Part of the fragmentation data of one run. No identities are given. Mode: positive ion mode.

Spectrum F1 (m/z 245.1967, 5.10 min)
-----
- 64.0940, 3
- 92.0460, 3
- 119.0620, 10
- 131.0609, 11
- 132.0686, 100
- 133.0733, 16
- 133.8458, 3
- 145.0760, 51
- 146.0833, 12
- 147.0885, 4
- 159.0909, 9
- 174.1093, 3
-----

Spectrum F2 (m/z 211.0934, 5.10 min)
-----
- 120.0924, 6
- 133.1083, 7
- 143.0543, 7
- 153.0435, 6
- 156.0674, 7
- 157.0748, 7
- 167.0621, 14
- 168.0698, 15
- 169.0804, 11
- 170.0748, 7
- 178.8644, 7
- 183.0939, 9
- 184.0857, 40
- 185.0862, 8
- 185.1067, 8
- 194.0732, 17
- 195.0697, 11
- 211.0962, 100
-----

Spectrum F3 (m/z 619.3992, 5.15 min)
-----
- 269.9365, 12
- 289.9444, 11
- 291.9342, 23
- 292.9194, 11
- 309.9543, 12
- 332.9405, 13
- 333.9709, 14
- 351.9594, 21
- 393.9697, 27
- 413.9808, 18
- 415.9721, 30
- 455.9859, 36
- 475.9957, 26
- 477.9858, 46
- 540.0074, 100
- 541.0024, 15
- 558.0206, 54
- 559.0156, 12
-----

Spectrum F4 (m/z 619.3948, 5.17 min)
-----
- 248.9763, 13
- 269.9451, 14
- 289.9472, 18
- 290.9348, 12
- 309.9530, 12
- 331.9587, 12
- 349.9707, 13
- 354.9473, 12
- 393.9710, 29
- 413.9756, 15
- 415.9682, 28
- 455.9892, 37
- 475.9964, 32
- 477.9889, 36
- 520.0115, 15
- 538.0164, 12
- 540.0065, 100
- 558.0131, 28
-----

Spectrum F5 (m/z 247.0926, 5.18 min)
-----
- 102.0378, 17
- 102.9677, 15
- 104.0238, 15
- 119.0591, 44
- 120.0662, 15
- 129.0448, 100
- 130.0422, 52
- 131.0622, 18
- 132.0685, 34
- 132.0892, 19
- 133.1059, 15
- 145.0744, 27
- 147.0535, 30
- 147.0953, 15
- 156.0496, 15
- 159.0885, 20
- 164.9162, 15
- 245.1996, 75
-----

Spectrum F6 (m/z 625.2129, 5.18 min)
-----
- 289.9406, 5
- 303.1238, 7
- 304.1301, 5
- 393.9697, 5
- 413.9744, 5
- 455.9900, 9
- 475.9918, 7
- 477.9914, 6
- 500.1996, 5
- 540.0032, 19
- 541.0085, 6
- 551.1936, 6
- 552.2001, 11
- 553.2134, 9
- 558.0254, 8
- 622.0288, 100
- 623.0312, 43
- 623.2102, 10
-----

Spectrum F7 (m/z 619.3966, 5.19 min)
-----
- 125.9904, 14
- 147.1048, 18
- 244.9485, 14
- 267.9441, 13
- 289.9466, 20
- 329.9623, 15
- 331.9567, 30
- 351.9564, 14
- 371.9726, 13
- 393.9690, 33
- 413.9809, 16
- 455.9850, 30
- 458.9919, 15
- 475.9908, 20
- 477.9911, 43
- 540.0038, 100
- 541.0165, 14
- 558.0186, 31
-----

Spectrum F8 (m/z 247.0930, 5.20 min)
-----
- 102.0336, 12
- 107.0617, 12
- 116.0496, 15
- 119.0587, 31
- 129.0442, 43
- 129.0647, 14
- 130.0447, 16
- 130.9626, 13
- 132.0685, 25
- 145.0757, 12
- 146.0774, 14
- 146.9165, 12
- 147.0515, 13
- 199.1985, 12
- 220.0838, 12
- 237.7445, 13
- 244.0686, 12
- 245.2028, 100
-----

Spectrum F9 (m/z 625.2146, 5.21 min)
-----
- 270.0053, 5
- 290.9371, 5
- 331.9518, 7
- 333.9404, 5
- 353.9562, 5
- 393.9738, 5
- 413.9754, 8
- 455.9933, 5
- 476.0002, 6
- 477.9852, 9
- 478.9933, 6
- 540.0070, 17
- 552.2012, 5
- 558.0107, 12
- 559.0116, 4
- 622.0274, 100
- 623.0325, 41
- 625.2092, 6
-----

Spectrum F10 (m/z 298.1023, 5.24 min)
-----
- 98.9733, 59
- 153.1295, 42
- 156.9824, 55
- 161.0981, 48
- 171.0760, 52
- 181.0464, 56
- 182.9861, 64
- 198.9931, 100
- 200.8943, 57
- 219.2142, 46
- 235.2825, 47
- 236.1281, 45
- 244.0963, 57
- 246.1418, 46
- 270.0933, 53
- 271.1005, 88
- 288.1576, 43
- 292.9947, 58
-----

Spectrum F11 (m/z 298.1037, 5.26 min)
-----
- 97.0636, 31
- 143.0607, 35
- 149.0185, 30
- 182.1586, 33
- 186.0602, 32
- 194.0788, 40
- 197.1298, 30
- 198.9867, 42
- 210.9902, 29
- 214.9135, 30
- 234.0854, 31
- 237.1623, 32
- 240.1606, 29
- 241.2280, 28
- 251.9980, 40
- 270.1066, 35
- 271.0981, 100
- 272.1016, 73
-----

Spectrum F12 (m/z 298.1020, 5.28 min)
-----
- 98.9760, 52
- 101.8689, 53
- 130.8829, 55
- 144.0573, 51
- 168.0491, 57
- 198.9939, 58
- 206.7712, 55
- 208.9995, 69
- 210.9844, 55
- 214.1766, 47
- 216.9122, 48
- 240.9841, 53
- 243.0754, 62
- 244.0872, 47
- 267.0985, 73
- 271.1052, 100
- 271.1371, 98
- 296.2169, 48
-----

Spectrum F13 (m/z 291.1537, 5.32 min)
-----
- 120.0901, 22
- 124.1068, 25
- 132.0686, 24
- 135.0851, 24
- 145.0663, 23
- 158.1082, 22
- 175.0051, 21
- 195.1857, 24
- 219.0907, 22
- 234.1066, 21
- 235.0721, 24
- 235.0964, 29
- 245.1352, 26
- 247.0988, 28
- 248.1087, 100
- 273.0818, 41
- 273.1577, 23
- 274.1299, 36
-----

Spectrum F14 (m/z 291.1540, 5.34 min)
-----
- 109.0981, 14
- 133.0761, 16
- 146.1149, 13
- 184.0910, 17
- 198.9123, 13
- 210.2687, 14
- 212.1021, 14
- 220.0809, 16
- 227.1340, 14
- 244.9174, 14
- 245.1322, 16
- 246.1063, 25
- 247.0961, 28
- 248.1045, 100
- 249.1085, 15
- 262.1299, 17
- 276.1403, 17
- 289.1747, 15
-----

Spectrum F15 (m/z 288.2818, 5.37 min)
-----
- 66.9431, 34
- 103.0404, 30
- 109.1001, 37
- 134.8253, 37
- 141.0892, 32
- 178.1311, 31
- 179.9084, 32
- 183.0749, 31
- 201.0946, 32
- 212.0834, 30
- 244.1990, 35
- 247.0979, 59
- 248.1050, 100
- 248.1392, 36
- 263.1256, 32
- 269.1205, 42
- 273.0723, 66
- 274.1338, 54
-----

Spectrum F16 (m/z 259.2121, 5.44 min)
-----
- 98.9731, 24
- 130.0674, 12
- 131.0620, 20
- 131.0877, 11
- 132.0688, 100
- 133.0728, 22
- 134.0758, 12
- 143.0637, 12
- 145.0764, 42
- 146.0784, 20
- 153.0532, 13
- 158.9946, 12
- 159.0930, 19
- 160.1004, 13
- 183.0910, 12
- 191.0155, 12
- 207.0431, 11
- 215.0504, 11
-----

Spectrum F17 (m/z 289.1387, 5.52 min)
-----
- 172.0398, 4
- 219.0730, 5
- 220.0722, 6
- 221.0789, 9
- 233.0826, 32
- 234.0914, 100
- 235.0932, 32
- 236.0986, 4
- 245.0947, 4
- 246.0871, 3
- 247.0992, 27
- 248.1051, 24
- 259.1184, 4
- 260.1053, 4
- 272.1240, 7
- 273.1145, 12
- 274.1226, 7
- 287.1234, 4
-----

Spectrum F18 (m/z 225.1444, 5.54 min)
-----
- 97.1008, 36
- 107.0905, 33
- 109.0656, 41
- 109.0960, 31
- 136.0797, 29
- 136.1261, 30
- 149.0592, 87
- 149.1003, 53
- 151.0719, 29
- 167.0725, 54
- 168.0771, 44
- 169.0792, 30
- 177.0909, 82
- 195.1027, 100
- 200.9885, 43
- 210.1269, 94
- 210.9815, 30
- 212.1153, 30
-----

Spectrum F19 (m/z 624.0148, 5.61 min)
-----
- 393.9734, 4
- 455.9865, 4
- 475.9919, 3
- 477.9912, 6
- 540.0070, 14
- 541.0108, 3
- 558.0240, 4
- 622.0291, 100
-----

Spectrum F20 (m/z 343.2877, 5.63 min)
-----
- 95.0822, 6
- 104.9891, 5
- 123.1164, 7
- 124.0980, 6
- 128.9563, 6
- 163.1462, 7
- 167.1044, 6
- 182.8894, 6
- 183.1759, 8
- 184.1798, 8
- 198.9039, 5
- 203.1840, 6
- 212.1067, 5
- 219.1732, 5
- 240.2334, 100
- 241.2382, 40
- 266.9100, 5
- 327.2489, 6
-----

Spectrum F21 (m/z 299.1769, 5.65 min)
-----
- 98.9833, 67
- 109.1023, 61
- 124.1247, 71
- 159.1176, 55
- 200.8019, 48
- 208.9887, 59
- 212.8430, 49
- 216.9035, 51
- 218.9761, 48
- 233.1919, 52
- 245.0981, 55
- 255.1648, 47
- 256.9670, 66
- 271.1003, 100
- 272.0974, 59
- 281.0871, 60
- 283.1937, 51
- 296.1110, 57
-----

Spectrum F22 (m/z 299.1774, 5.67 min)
-----
- 48.0763, 54
- 74.0611, 50
- 121.0575, 61
- 165.0977, 89
- 168.0599, 68
- 192.8729, 56
- 198.9915, 81
- 200.9928, 53
- 201.0947, 56
- 209.9920, 57
- 247.1632, 51
- 268.2144, 51
- 270.0968, 62
- 271.0911, 100
- 271.9202, 62
- 281.0626, 69
- 281.0946, 62
- 285.2084, 57
-----

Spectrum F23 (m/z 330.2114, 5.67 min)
-----
- 90.8649, 11
- 119.0594, 81
- 121.0772, 11
- 132.0707, 11
- 137.1326, 12
- 145.0376, 11
- 146.0933, 11
- 149.0571, 19
- 161.0909, 14
- 173.0717, 11
- 187.0870, 10
- 196.0963, 12
- 241.9420, 11
- 269.1982, 13
- 285.1985, 54
- 313.1938, 100
- 314.1873, 19
- 330.2138, 28
-----

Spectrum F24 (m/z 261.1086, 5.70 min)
-----
- 55.0354, 23
- 98.9727, 100
- 105.0722, 21
- 116.9726, 21
- 135.1141, 21
- 137.0954, 20
- 143.0610, 92
- 147.1156, 31
- 152.1119, 20
- 154.1304, 20
- 159.0774, 20
- 165.1300, 49
- 182.9755, 19
- 193.1221, 35
- 194.1291, 19
- 220.0916, 29
- 225.1535, 27
- 243.1602, 21
-----

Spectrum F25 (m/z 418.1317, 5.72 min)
-----
- 62.0111, 5
- 104.9921, 6
- 149.0209, 5
- 181.2017, 5
- 186.9913, 5
- 290.1020, 4
- 290.1439, 5
- 302.8903, 5
- 331.1516, 4
- 363.6516, 5
- 373.1183, 100
- 374.0557, 4
- 374.1217, 27
- 375.1352, 5
- 400.0953, 5
- 401.1168, 66
- 402.1173, 33
- 403.1189, 7
-----

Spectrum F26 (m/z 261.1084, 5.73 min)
-----
- 87.8777, 31
- 98.9748, 79
- 102.1260, 35
- 104.9982, 36
- 116.9811, 39
- 119.0594, 42
- 133.1059, 33
- 140.0048, 38
- 143.0584, 100
- 144.0630, 38
- 147.0587, 33
- 147.1197, 38
- 151.1080, 48
- 154.0513, 35
- 193.1214, 36
- 200.1426, 34
- 201.0636, 42
- 259.2274, 78
-----

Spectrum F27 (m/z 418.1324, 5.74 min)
-----
- 172.9723, 4
- 186.9972, 6
- 209.2578, 4
- 234.2254, 4
- 245.0996, 4
- 372.9595, 4
- 373.1205, 100
- 373.8702, 4
- 374.1240, 32
- 375.1239, 14
- 401.1158, 56
- 401.7199, 4
- 402.1167, 30
- 403.0047, 4
- 403.1544, 4
- 405.8156, 4
- 416.3221, 5
- 418.1385, 41
-----

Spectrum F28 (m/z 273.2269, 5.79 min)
-----
- 83.9808, 17
- 101.0796, 18
- 119.0768, 17
- 121.0969, 19
- 132.0671, 100
- 133.0724, 46
- 145.0740, 92
- 146.0811, 19
- 147.0927, 18
- 173.9556, 30
- 187.1223, 17
- 191.1754, 19
- 191.9685, 22
- 202.8241, 17
- 226.2178, 17
- 244.0157, 17
- 248.0957, 17
- 271.2353, 18
-----

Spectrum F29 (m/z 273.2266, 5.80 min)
-----
- 92.0441, 8
- 131.0816, 9
- 132.0674, 100
- 133.0696, 25
- 133.9562, 9
- 141.0823, 8
- 145.0766, 43
- 145.1047, 8
- 146.0808, 23
- 149.9595, 8
- 159.0861, 9
- 173.1058, 8
- 200.1343, 10
- 201.1351, 13
- 216.0579, 10
- 245.0762, 7
- 254.8884, 8
- 256.9690, 7
-----

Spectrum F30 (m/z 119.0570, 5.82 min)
-----
- 47.9757, 14
- 92.0468, 25
- 96.0982, 5
- 106.0600, 7
- 119.0608, 100
-----

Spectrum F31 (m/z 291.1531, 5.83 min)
-----
- 98.9774, 69
- 113.0571, 75
- 129.0467, 69
- 130.0766, 63
- 136.1146, 84
- 140.8934, 87
- 159.0859, 66
- 162.9000, 69
- 165.1795, 64
- 168.9346, 67
- 185.9274, 66
- 204.9282, 73
- 219.1762, 79
- 245.0791, 67
- 246.7664, 63
- 247.1041, 100
- 272.1073, 78
- 289.1448, 67
-----

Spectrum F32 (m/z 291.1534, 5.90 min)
-----
- 102.9291, 30
- 193.2045, 31
- 198.9292, 33
- 203.1472, 32
- 204.9339, 37
- 221.0821, 30
- 233.1889, 57
- 235.0955, 30
- 236.0978, 36
- 245.1011, 36
- 247.1056, 58
- 247.1320, 52
- 248.1074, 100
- 249.1131, 41
- 262.1171, 31
- 263.1259, 30
- 274.1398, 96
- 289.1106, 55
-----

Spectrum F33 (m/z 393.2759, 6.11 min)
-----
- 209.1303, 4
- 292.2055, 6
- 293.1900, 7
- 302.1886, 11
- 376.2606, 100
- 377.2634, 28
- 378.2655, 5
-----

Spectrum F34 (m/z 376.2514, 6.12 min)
-----
- 105.0078, 30
- 107.0576, 29
- 125.0696, 48
- 126.0596, 32
- 209.1284, 100
- 211.1135, 33
- 218.1348, 58
- 227.8089, 26
- 236.1069, 29
- 274.1912, 28
- 275.1770, 63
- 292.2062, 40
- 293.1888, 69
- 294.1823, 42
- 302.1928, 66
- 304.2000, 36
- 358.2493, 35
- 367.7206, 26
-----

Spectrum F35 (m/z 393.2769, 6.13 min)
-----
- 209.1277, 9
- 218.1314, 4
- 275.1736, 3
- 292.2029, 10
- 293.1879, 11
- 302.1856, 10
- 376.2601, 100
- 377.2629, 22
-----

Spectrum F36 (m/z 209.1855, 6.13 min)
-----
- 95.0887, 63
- 105.0669, 44
- 109.1022, 57
- 111.0777, 45
- 126.1043, 63
- 129.0444, 57
- 143.0525, 49
- 146.9213, 59
- 148.1314, 46
- 151.1160, 55
- 152.1150, 51
- 160.9136, 52
- 167.1454, 50
- 169.0690, 100
- 170.0944, 50
- 171.0866, 68
- 183.0831, 39
- 184.0928, 39
-----

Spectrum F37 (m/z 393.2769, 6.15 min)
-----
- 104.9874, 4
- 107.0493, 5
- 119.0813, 5
- 134.8830, 5
- 152.0365, 4
- 176.1830, 5
- 203.0989, 5
- 209.1306, 6
- 215.1118, 5
- 216.0198, 4
- 292.2039, 15
- 293.1931, 13
- 302.1859, 27
- 359.2850, 4
- 375.7951, 6
- 376.2614, 100
- 377.2661, 18
- 378.2655, 9
-----

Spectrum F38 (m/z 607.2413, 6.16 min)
-----
- 225.0767, 8
- 276.1064, 8
- 303.1248, 100
- 304.1292, 25
- 305.1425, 17
- 306.1407, 9
- 332.1500, 7
- 383.1919, 11
- 482.1618, 9
- 510.1754, 8
- 511.1785, 21
- 537.1854, 8
- 565.2009, 11
- 579.1478, 8
- 580.2446, 71
- 581.2476, 22
- 582.2570, 9
- 605.2342, 19
-----

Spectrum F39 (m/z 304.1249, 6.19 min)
-----
- 193.0609, 25
- 208.0542, 25
- 222.0664, 22
- 222.0989, 25
- 236.0717, 32
- 237.0723, 22
- 242.0750, 40
- 249.0791, 25
- 250.0895, 100
- 251.0924, 26
- 262.0909, 41
- 263.0922, 49
- 275.0932, 42
- 276.1012, 90
- 287.0976, 29
- 288.0988, 24
- 289.1068, 40
- 290.1148, 23
-----

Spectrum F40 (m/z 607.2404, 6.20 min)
-----
- 303.1263, 100
- 304.1296, 45
- 305.1399, 22
- 306.1465, 7
- 381.1768, 7
- 444.1732, 8
- 471.1474, 8
- 510.1654, 9
- 511.1718, 23
- 524.1858, 11
- 537.1818, 7
- 564.2051, 20
- 579.2787, 7
- 580.2449, 85
- 581.2487, 41
- 582.2521, 7
- 589.2383, 8
- 605.2342, 40
-----

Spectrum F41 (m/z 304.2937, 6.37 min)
-----
- 91.0566, 10
- 92.0574, 15
- 98.9734, 8
- 119.0874, 11
- 132.0686, 9
- 154.9953, 8
- 171.0943, 11
- 175.0316, 9
- 175.1683, 10
- 176.9334, 9
- 179.1171, 9
- 183.0346, 10
- 210.0669, 9
- 212.2385, 100
- 213.2436, 24
- 236.0916, 11
- 244.0995, 9
- 302.3056, 9
-----

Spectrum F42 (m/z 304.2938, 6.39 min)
-----
- 91.0524, 11
- 98.9813, 16
- 108.1137, 12
- 113.0634, 14
- 142.0570, 12
- 152.0782, 14
- 164.9214, 13
- 168.1445, 10
- 179.1071, 21
- 202.0291, 11
- 202.9998, 13
- 212.2384, 100
- 213.2420, 37
- 221.0968, 13
- 257.1888, 11
- 259.0963, 10
- 265.1424, 13
- 302.0326, 12
-----

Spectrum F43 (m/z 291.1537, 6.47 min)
-----
- 98.9774, 50
- 128.9496, 27
- 159.0198, 38
- 168.9527, 35
- 173.0221, 38
- 178.9230, 31
- 186.9375, 27
- 204.9538, 41
- 224.0905, 38
- 235.1028, 29
- 247.0602, 33
- 247.0820, 34
- 248.1063, 100
- 263.2613, 33
- 272.0778, 38
- 273.1054, 28
- 274.1348, 39
- 289.1445, 35
-----

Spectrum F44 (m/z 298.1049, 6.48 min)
-----
- 74.8781, 9
- 132.0779, 9
- 147.0395, 9
- 151.0720, 12
- 179.1252, 13
- 198.9901, 13
- 200.9855, 9
- 207.2090, 9
- 208.9873, 11
- 210.8777, 9
- 216.9474, 9
- 236.1559, 10
- 256.9727, 14
- 271.0878, 10
- 271.1158, 12
- 281.0794, 9
- 293.9796, 13
- 298.1082, 100
-----

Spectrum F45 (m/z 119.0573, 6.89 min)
-----
- 52.0063, 8
- 68.0345, 10
- 92.0514, 9
- 119.0599, 100
-----

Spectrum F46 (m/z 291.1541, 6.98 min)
-----
- 125.0902, 29
- 160.1276, 28
- 171.1360, 26
- 177.9082, 24
- 185.9273, 24
- 186.9347, 31
- 194.2008, 28
- 221.0791, 29
- 227.9470, 28
- 235.1027, 38
- 247.0966, 53
- 248.1011, 100
- 249.1086, 33
- 250.9259, 31
- 262.1332, 36
- 274.1326, 56
- 275.1396, 25
- 278.0404, 29
-----

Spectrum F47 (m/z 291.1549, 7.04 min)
-----
- 137.0580, 43
- 193.1297, 31
- 196.0896, 30
- 201.0692, 42
- 204.9337, 31
- 221.1440, 27
- 222.0916, 31
- 226.8852, 29
- 232.0894, 28
- 233.1066, 32
- 235.0904, 33
- 238.0910, 28
- 247.1175, 35
- 248.1043, 100
- 258.0952, 24
- 274.1321, 28
- 275.1530, 24
- 289.1617, 31
-----

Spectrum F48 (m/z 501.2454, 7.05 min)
-----
- 104.9920, 48
- 128.9594, 100
- 184.8882, 75
- 186.9950, 81
- 199.1730, 41
- 203.1016, 58
- 212.0341, 43
- 223.0748, 60
- 251.8337, 49
- 256.0291, 46
- 256.9941, 51
- 262.9799, 55
- 314.9158, 46
- 356.9767, 54
- 441.2372, 42
- 451.8792, 45
- 462.3164, 42
- 499.1075, 63
-----

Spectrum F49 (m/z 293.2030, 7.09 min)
-----
- 125.0969, 14
- 142.0738, 14
- 147.0779, 13
- 157.0498, 14
- 161.0927, 11
- 167.9125, 13
- 168.9164, 11
- 178.1682, 12
- 189.9839, 14
- 194.9552, 12
- 211.0941, 12
- 213.1389, 14
- 235.0874, 14
- 246.1076, 13
- 247.0991, 14
- 248.1030, 19
- 291.1633, 100
- 293.2008, 14
-----

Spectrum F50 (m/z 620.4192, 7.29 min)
-----
- 125.9897, 26
- 269.9388, 17
- 289.9462, 17
- 290.9427, 17
- 292.9202, 18
- 331.9534, 18
- 347.2284, 16
- 351.9779, 21
- 393.9687, 33
- 394.0053, 16
- 413.9785, 33
- 415.9726, 29
- 455.9954, 21
- 475.9973, 23
- 477.9886, 38
- 478.9857, 19
- 540.0037, 100
- 558.0233, 20
-----

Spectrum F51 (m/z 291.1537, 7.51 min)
-----
- 98.9792, 49
- 113.0252, 57
- 116.9853, 47
- 161.1001, 80
- 184.8927, 53
- 185.0036, 68
- 187.0704, 57
- 197.8897, 53
- 207.9450, 54
- 229.9295, 51
- 235.0983, 49
- 245.0852, 47
- 247.1028, 100
- 248.1039, 83
- 249.0987, 62
- 274.1477, 67
- 275.0011, 63
- 289.1372, 54
-----

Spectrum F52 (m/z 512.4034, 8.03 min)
-----
- 89.0637, 14
- 104.9905, 40
- 113.1375, 15
- 128.9609, 15
- 133.0854, 23
- 161.1282, 19
- 169.1981, 13
- 177.1134, 18
- 184.8906, 12
- 186.9964, 100
- 187.0435, 13
- 266.9167, 27
- 268.8924, 13
- 282.9495, 16
- 327.2050, 13
- 327.2373, 13
- 378.0346, 14
- 495.3915, 23
-----

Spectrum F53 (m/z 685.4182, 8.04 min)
-----
- 128.9541, 51
- 222.8866, 54
- 251.9792, 63
- 254.9857, 66
- 269.0131, 59
- 348.9128, 54
- 402.4379, 52
- 427.0043, 53
- 428.9913, 57
- 448.8330, 53
- 453.0262, 70
- 454.8649, 59
- 468.9553, 52
- 495.2551, 57
- 552.3182, 52
- 553.3298, 100
- 605.2446, 62
- 672.7557, 56
-----

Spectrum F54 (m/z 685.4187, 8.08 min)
-----
- 44.9916, 51
- 177.1109, 53
- 186.9940, 48
- 189.0150, 51
- 219.9807, 63
- 220.9699, 53
- 228.9838, 100
- 246.9540, 83
- 274.9984, 52
- 357.1626, 51
- 419.0128, 48
- 458.8007, 55
- 497.2755, 77
- 548.8746, 53
- 553.3328, 71
- 633.3062, 57
- 665.4600, 68
- 668.9752, 49
-----

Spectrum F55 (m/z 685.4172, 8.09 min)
-----
- 104.9936, 96
- 106.0763, 74
- 186.9923, 100
- 187.9993, 64
- 228.9960, 59
- 248.9799, 64
- 254.9852, 64
- 258.2456, 64
- 271.0160, 59
- 286.9271, 63
- 344.9891, 63
- 474.8646, 61
- 496.2683, 92
- 497.2726, 71
- 555.0131, 71
- 560.2348, 78
- 609.3989, 86
- 645.1459, 70
-----

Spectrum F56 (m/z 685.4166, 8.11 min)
-----
- 160.0169, 56
- 186.9891, 48
- 210.0036, 71
- 224.7638, 52
- 262.9807, 54
- 268.9964, 54
- 272.9488, 51
- 293.0972, 56
- 300.9934, 63
- 323.1743, 47
- 348.8979, 56
- 368.9076, 53
- 480.7676, 49
- 496.2684, 100
- 514.9903, 47
- 534.8904, 49
- 538.1608, 48
- 664.4463, 60
-----

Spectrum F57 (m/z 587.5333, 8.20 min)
-----
- 104.9925, 36
- 186.9976, 66
- 202.9745, 40
- 206.9888, 37
- 222.9757, 38
- 236.9910, 35
- 247.2072, 50
- 262.9830, 100
- 266.8875, 35
- 268.9055, 35
- 314.2039, 35
- 330.0168, 34
- 342.8773, 36
- 344.9895, 100
- 363.9062, 44
- 455.2299, 35
- 547.7106, 37
- 549.9001, 39
-----

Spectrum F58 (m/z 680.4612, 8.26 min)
-----
- 186.9963, 15
- 269.0006, 28
- 420.6789, 11
- 439.2084, 22
- 495.2631, 73
- 496.2716, 27
- 497.2690, 14
- 551.3283, 100
- 552.3255, 38
- 553.3433, 15
- 607.3935, 65
- 607.4660, 15
- 608.3949, 26
- 608.4502, 19
- 609.3922, 17
- 663.4387, 46
- 664.4532, 26
- 665.4616, 12
-----

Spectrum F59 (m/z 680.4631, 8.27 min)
-----
- 186.9946, 19
- 262.9818, 27
- 268.9990, 50
- 439.1998, 25
- 440.2074, 15
- 495.2690, 96
- 496.2675, 46
- 497.2734, 31
- 498.2756, 15
- 551.3305, 100
- 552.3381, 26
- 553.3370, 14
- 607.3859, 90
- 608.3959, 25
- 609.3994, 17
- 663.4493, 76
- 664.4649, 19
- 665.4581, 17
-----

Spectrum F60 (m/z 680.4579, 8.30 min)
-----
- 162.9507, 14
- 186.9987, 21
- 217.9092, 12
- 228.9805, 18
- 268.9984, 43
- 383.1390, 21
- 439.2007, 31
- 495.2672, 88
- 496.2669, 50
- 497.2750, 16
- 551.3329, 100
- 552.3304, 21
- 553.3391, 19
- 607.3887, 63
- 608.3875, 45
- 663.4564, 51
- 664.4590, 25
- 665.4549, 13
-----

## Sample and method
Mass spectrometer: impact
Method: injection 20 uL
Extract: C18 solid-phase filter
Material: sea surface water
Study: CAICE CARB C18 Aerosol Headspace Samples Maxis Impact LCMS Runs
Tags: CAICE
MassIVE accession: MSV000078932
